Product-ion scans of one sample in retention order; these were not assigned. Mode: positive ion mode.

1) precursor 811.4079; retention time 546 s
184.0733:10
185.0754:1
709.3751:32
751.6306:1
752.5416:1
809.0229:1
811.4039:100

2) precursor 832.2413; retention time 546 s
147.0646:1
184.0729:4
221.0833:3
267.0016:1
281.0523:5
295.1026:1
341.0167:2
355.0703:17
369.3518:7
415.0377:2
429.0865:3
429.3181:3
503.0982:1
503.1227:1
647.5173:1
649.5172:5
691.6440:1
743.4517:1
772.6032:2
773.5073:7
815.2187:1
815.7026:1
829.6042:1
832.2419:100

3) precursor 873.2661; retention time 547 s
59.0626:5
184.0724:7
268.9749:3
579.5454:1
688.6525:2
771.2766:3
786.6030:37
813.4344:1
813.5259:1
813.5443:1
855.7310:3
856.6819:1
873.2703:100

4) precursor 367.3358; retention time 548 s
88.1129:100
89.1158:36

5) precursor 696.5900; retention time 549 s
293.2119:5
297.2743:4
311.2251:5
325.3058:3
369.3522:56
370.3523:9
440.4154:5
579.5314:11
581.5432:85
636.1651:5
637.1746:3
660.6627:3
678.6744:31
679.5668:6
696.5816:100

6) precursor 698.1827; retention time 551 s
521.1375:10
594.1667:16
638.1545:100
656.1674:12
698.1768:63

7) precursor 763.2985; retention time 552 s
616.1734:100
703.2804:4
763.2988:11

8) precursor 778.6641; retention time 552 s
221.0468:13
237.0428:4
461.2925:3
473.3278:22
489.3195:4
491.3383:6
617.1816:7
725.5969:3
725.6309:4
743.6165:90
760.6536:4
761.6257:18
778.6559:100

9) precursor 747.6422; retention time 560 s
59.0628:4
69.0456:1
88.0769:1
88.1132:5
89.0722:1
89.1150:1
90.0906:1
184.0744:1
370.3525:1
469.3322:1
640.6397:2
641.6276:2
665.6484:1
665.6708:1
679.5873:1
679.6229:3
680.6246:1
681.6267:14
687.6352:9
703.5992:1
711.6981:1
729.7335:1
745.2437:1
747.6384:100

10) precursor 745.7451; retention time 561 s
59.0620:5
88.0771:5
88.1122:51
369.3389:3
641.6223:3
679.6429:3
680.6263:2
685.6353:4
745.7357:100

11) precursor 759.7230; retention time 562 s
100.1140:9
102.0918:22
102.1269:31
184.0707:100
185.0764:18
337.2391:12
338.2408:5
340.2422:5
360.3560:6
640.6327:27
681.6107:9
696.5717:6
757.1581:5
757.1848:5

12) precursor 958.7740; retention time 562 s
301.1401:27
680.6202:100
958.7738:54

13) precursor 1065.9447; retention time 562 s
149.0260:10
261.1460:3
279.1588:7
282.2765:4
310.3113:4
391.2830:100
392.2705:4
408.3050:9
640.6276:82
641.5860:21
675.6682:46
680.6266:9
681.6111:5
1048.8575:23
1048.9009:7
1065.9392:57

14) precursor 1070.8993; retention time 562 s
413.2656:60
663.4526:3
680.6192:70
1070.8906:100

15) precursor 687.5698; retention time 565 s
149.0225:3
279.1585:3
301.2168:5
319.2270:35
369.3519:100
391.2848:6
392.2886:8
687.5704:85

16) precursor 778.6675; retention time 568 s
221.0474:12
237.0430:3
461.2907:5
473.3277:18
491.3367:5
617.1793:4
725.6028:7
743.6160:100
761.6303:17

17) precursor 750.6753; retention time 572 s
88.1126:20
549.4786:1
609.5316:1
617.1898:1
715.6025:1
733.8077:1
748.2667:1
750.6742:100

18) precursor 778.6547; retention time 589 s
221.0472:11
237.0436:4
461.2946:5
473.3293:18
489.3245:3
491.3420:6
713.5759:3
725.6113:8
743.6219:84
761.6302:15
778.6642:100

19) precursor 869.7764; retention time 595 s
241.1937:3
259.2063:5
261.2193:6
287.2361:3
311.2578:8
312.2592:3
337.2728:4
547.4654:20
548.4748:40
569.4559:9
570.4578:18
571.4698:25
572.4739:45
573.4874:39
574.4901:75
575.5002:29
576.5056:52
595.4708:10
596.4714:26
597.4844:37
598.4901:76
599.4999:3
600.5074:9
602.5195:5
624.5051:5
834.7037:11
852.7158:100
866.9615:7

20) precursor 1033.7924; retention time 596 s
59.0624:4
184.0728:11
373.1994:4
623.5066:12
625.5278:3
647.4990:4
649.5256:5
667.4812:3
693.4916:3
873.6887:3
875.7361:4
899.7123:6
923.6882:9
938.5497:11
938.6186:7
948.7077:8
948.7370:4
951.7040:10
951.7443:18
968.7816:5
973.7169:100
973.9971:4
975.7321:88
975.8054:4
984.7831:16
989.7134:9
998.6467:5
1000.7879:8
1000.8375:11
1016.8776:25
1030.4133:7

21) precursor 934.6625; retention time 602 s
339.2854:3
575.3881:3
575.4896:3
587.5078:13
588.5046:38
589.5099:40
599.5171:6
601.5115:5
612.4756:4
612.5074:4
613.4984:4
624.4950:3
625.5253:4
635.5122:3
636.4904:6
636.5234:6
637.5093:8
648.5093:11
649.4930:3
649.5146:8
827.6412:5
849.6554:4
849.6938:32
852.6685:4
852.7025:4
857.7014:5
876.7117:92
890.6478:6
890.6841:9
899.7588:7
916.7850:4
916.8373:22
917.7085:4
917.7601:27
917.8384:3
934.6555:100

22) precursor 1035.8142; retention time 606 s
59.0623:2
667.4840:1
695.5315:1
876.7095:1
877.7226:3
899.7141:1
901.7238:3
925.7032:1
931.6609:1
940.5415:1
950.7349:5
950.7767:1
951.7476:1
953.7435:5
975.7334:15
976.6964:1
976.7333:1
977.7527:8
991.6890:1
991.7202:1
991.7503:1
1035.8092:100

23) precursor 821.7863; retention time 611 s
521.4562:20
522.4592:34
523.4706:13
524.4745:21
547.4713:48
548.4745:83
549.4866:60
550.4896:100
575.5036:23
576.5059:52
577.5172:8
578.5219:17
604.5352:3
804.7136:9
819.1155:4

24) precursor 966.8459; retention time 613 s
88.1129:15
429.3728:1
430.3790:1
577.5149:12
693.5458:1
949.7737:2
951.7429:1
966.8399:100

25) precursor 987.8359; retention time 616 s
59.0627:8
575.5013:3
601.5197:7
603.5349:5
623.4985:5
625.5142:4
877.7333:4
902.7298:27
904.7416:5
905.7477:51
927.7326:100
929.7433:53
943.7397:12
970.7776:5

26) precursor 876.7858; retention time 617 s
574.4908:2
575.4919:6
576.4995:11
577.5062:14
578.5135:13
579.5166:8
580.5282:2
581.5323:1
600.5073:2
601.5063:5
602.5165:8
603.5191:9
604.5274:6
605.5297:4
841.7510:1
858.7612:1
859.7569:10
873.9752:1
876.7826:100

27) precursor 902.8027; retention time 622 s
576.5062:1
577.5103:2
578.5162:3
579.5217:3
580.5278:2
581.5335:1
596.8467:1
597.8632:22
598.8663:14
599.8705:1
600.5073:1
601.5129:3
602.5159:4
603.5232:5
604.5334:3
605.5388:4
606.5451:1
607.5493:1
612.8799:1
613.8912:10
614.8925:8
627.5217:1
628.5350:2
629.5417:2
630.5430:1
885.7712:8
902.7957:100

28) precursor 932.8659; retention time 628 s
74.0982:3
88.1138:1
102.1283:18
577.5171:1
648.6190:1
914.8674:1
914.9128:1
929.7599:1
929.8722:1
932.8525:100

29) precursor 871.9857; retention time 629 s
184.0722:18
243.2236:14
369.3545:62
549.5049:21
573.4730:19
573.4964:56
574.4772:22
574.5077:27
575.4990:100
576.4952:38
577.5053:43
597.4937:11
598.5033:17
599.4870:22
599.5247:50
600.5197:22
603.5360:11
784.5308:6
784.5775:79
855.7250:20

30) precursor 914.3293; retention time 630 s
608.8576:7
609.8653:47
610.8723:51
611.8782:43
612.8848:27
613.8905:12
614.8930:2
911.4106:2
914.3254:100

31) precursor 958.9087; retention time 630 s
59.0622:18
102.1281:100
611.8817:10
612.8827:11
654.6070:4

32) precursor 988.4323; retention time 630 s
88.1131:22
89.1165:1
906.7572:11
930.7712:1
988.4269:100

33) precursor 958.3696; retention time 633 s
59.0625:3
88.1122:9
102.1273:4
958.3692:100

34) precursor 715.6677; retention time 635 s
161.1322:3
369.3510:89
370.3549:100
698.5939:5

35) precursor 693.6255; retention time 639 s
369.3523:28
370.3562:87
371.3589:100
372.3625:42
676.6016:4
693.6293:60

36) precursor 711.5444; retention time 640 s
370.3549:4
427.3635:3
651.1514:17
651.3193:4
676.7197:10
711.5397:100

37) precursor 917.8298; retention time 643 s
59.0625:2
590.5151:1
603.5391:3
604.5378:4
612.8891:3
613.8923:11
614.8859:1
617.5562:3
618.5532:8
629.5488:1
899.7455:1
899.8845:2
900.8285:1
907.7759:2
917.8322:100

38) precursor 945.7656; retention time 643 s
59.0632:11
88.1123:7
149.0217:13
205.0844:19
206.0887:7
279.1593:100
280.1640:40
296.1866:6
297.1841:8
369.3513:13
370.3612:7
603.5404:17
608.8519:6
609.8636:19
610.8654:11
611.8747:16
612.8959:5
640.9204:16
641.9196:39
642.9279:36
643.9337:22
644.9474:16
666.6170:9
667.6172:14
885.7806:6
942.7834:7

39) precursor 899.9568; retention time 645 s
131.0839:9
339.2996:20
575.5128:20
576.5010:52
576.5341:13
577.5041:29
577.5184:93
578.5380:72
599.5049:100
600.5095:88
600.5334:17
601.5062:53
601.5369:20
602.5250:73
603.5186:7
604.5245:87
617.5536:14
625.5074:20
626.5060:13
626.5355:27
784.6103:15
792.5868:23
812.6106:47
812.6472:8
882.7205:24
882.7576:81
882.8253:24
883.7565:8

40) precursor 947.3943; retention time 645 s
88.1126:5
89.1159:1
279.1577:1
280.1609:2
281.1636:1
327.2255:1
577.5169:1
601.5144:1
603.5516:1
604.5333:1
610.8654:6
611.8830:7
611.9079:1
612.8901:5
613.9012:1
613.9417:1
641.9296:2
642.9274:18
643.8917:1
643.9337:14
644.9473:8
645.9376:2
645.9725:2
648.5116:1
947.3931:100

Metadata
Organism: Mus musculus
Sample: treatment: control diet; material: plasma; strain: C57BL/6; time: 16 weeks of age
Data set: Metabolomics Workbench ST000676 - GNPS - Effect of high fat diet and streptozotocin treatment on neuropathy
